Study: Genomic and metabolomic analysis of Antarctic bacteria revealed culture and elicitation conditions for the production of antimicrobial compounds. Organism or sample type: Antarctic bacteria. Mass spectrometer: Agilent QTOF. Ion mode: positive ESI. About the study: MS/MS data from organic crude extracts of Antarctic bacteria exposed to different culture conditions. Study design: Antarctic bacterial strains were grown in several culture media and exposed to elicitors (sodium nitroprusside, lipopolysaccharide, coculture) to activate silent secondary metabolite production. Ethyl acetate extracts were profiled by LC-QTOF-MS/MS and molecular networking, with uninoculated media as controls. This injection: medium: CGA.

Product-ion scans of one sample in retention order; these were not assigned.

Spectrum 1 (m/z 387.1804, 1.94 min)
51.016 [35]
65.031 [59]
77.030 [845]
79.045 [695]
80.047 [48]
91.044 [125]
93.059 [46]
103.042 [218]
105.059 [999]
106.061 [120]

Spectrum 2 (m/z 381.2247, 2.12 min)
55.048 [999]
57.063 [747]
65.033 [321]
67.045 [482]
69.061 [487]
71.042 [608]
79.041 [349]
81.061 [376]
95.073 [272]
181.063 [285]

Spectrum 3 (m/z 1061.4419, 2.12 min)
195.043 [423]
269.071 [141]
281.072 [999]
282.075 [135]
355.100 [352]
367.101 [583]
385.109 [136]
441.127 [159]
453.129 [309]
527.157 [138]

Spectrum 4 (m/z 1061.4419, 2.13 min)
195.062 [378]
269.098 [218]
281.100 [999]
355.135 [310]
367.135 [582]
385.141 [128]
441.169 [298]
453.170 [314]
527.206 [157]
613.244 [120]

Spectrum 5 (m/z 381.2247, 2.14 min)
55.031 [999]
57.009 [391]
57.048 [255]
67.025 [558]
81.032 [428]
119.032 [209]
134.042 [318]
181.012 [260]
183.008 [238]
198.004 [266]

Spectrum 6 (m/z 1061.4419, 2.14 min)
194.980 [413]
268.987 [384]
280.983 [999]
281.982 [156]
298.984 [213]
354.988 [323]
366.981 [570]
440.993 [161]
452.981 [317]
538.984 [170]

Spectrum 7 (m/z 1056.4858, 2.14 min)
69.033 [999]
70.036 [40]
87.043 [59]
143.070 [138]
155.069 [143]
173.077 [22]
211.096 [46]
229.104 [22]

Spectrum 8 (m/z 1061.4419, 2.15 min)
183.061 [142]
195.062 [334]
269.099 [242]
281.100 [999]
282.099 [144]
355.131 [300]
367.133 [618]
453.171 [252]
527.208 [180]
613.240 [132]

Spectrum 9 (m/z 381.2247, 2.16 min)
54.020 [416]
54.995 [585]
55.032 [769]
71.019 [357]
81.038 [999]
91.014 [941]
93.034 [415]
95.045 [591]
127.989 [572]
339.040 [490]

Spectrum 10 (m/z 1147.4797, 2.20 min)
195.062 [339]
269.100 [245]
281.099 [999]
355.132 [207]
367.136 [770]
441.172 [242]
453.172 [387]
527.210 [200]
539.205 [247]
613.244 [200]

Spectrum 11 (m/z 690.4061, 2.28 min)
110.019 [345]
128.030 [558]
211.067 [456]
227.099 [401]
241.042 [413]
304.181 [319]
391.217 [999]
392.217 [381]
460.239 [370]
478.251 [558]

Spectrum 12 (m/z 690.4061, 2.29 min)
128.032 [725]
193.055 [511]
215.066 [705]
241.045 [543]
340.182 [351]
345.214 [615]
373.209 [843]
391.219 [999]
432.254 [399]
478.244 [675]

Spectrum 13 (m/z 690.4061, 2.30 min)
121.020 [362]
211.054 [392]
227.074 [561]
241.017 [547]
361.165 [398]
373.170 [433]
391.179 [999]
418.197 [416]
448.192 [457]
460.190 [481]

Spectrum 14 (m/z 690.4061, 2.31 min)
121.104 [470]
128.032 [741]
174.130 [544]
211.065 [444]
226.114 [799]
310.136 [715]
345.213 [596]
346.213 [475]
391.213 [999]
478.247 [601]

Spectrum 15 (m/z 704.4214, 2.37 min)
69.033 [735]
89.057 [267]
128.031 [570]
211.065 [322]
215.062 [329]
241.042 [284]
373.210 [271]
391.218 [999]
460.242 [357]
478.251 [507]

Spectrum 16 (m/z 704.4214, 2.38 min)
69.034 [720]
128.034 [285]
241.115 [707]
304.189 [377]
345.220 [345]
391.217 [999]
392.232 [319]
448.245 [295]
461.230 [281]
478.250 [517]

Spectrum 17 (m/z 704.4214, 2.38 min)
69.033 [954]
128.030 [364]
129.036 [301]
169.028 [329]
211.066 [538]
241.038 [403]
241.078 [480]
345.206 [324]
391.217 [999]
478.255 [368]

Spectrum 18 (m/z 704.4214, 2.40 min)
128.030 [538]
151.041 [470]
169.058 [420]
241.038 [489]
241.076 [450]
242.045 [518]
345.208 [408]
355.212 [424]
391.218 [999]
448.248 [600]

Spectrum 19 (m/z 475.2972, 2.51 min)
57.079 [999]
77.050 [244]
91.070 [75]
95.065 [169]
105.089 [61]
119.104 [99]
153.096 [81]
215.060 [53]
251.088 [78]
265.151 [50]

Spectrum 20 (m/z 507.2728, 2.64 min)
67.054 [999]
70.065 [197]
81.068 [252]
87.046 [511]
91.054 [515]
105.066 [639]
110.997 [417]
168.085 [254]
279.090 [311]
375.194 [175]

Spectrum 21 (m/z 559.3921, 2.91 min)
158.095 [598]
198.127 [999]
199.132 [435]
315.186 [288]
341.195 [408]
356.222 [534]
371.247 [975]
372.247 [510]
514.317 [790]
515.325 [475]
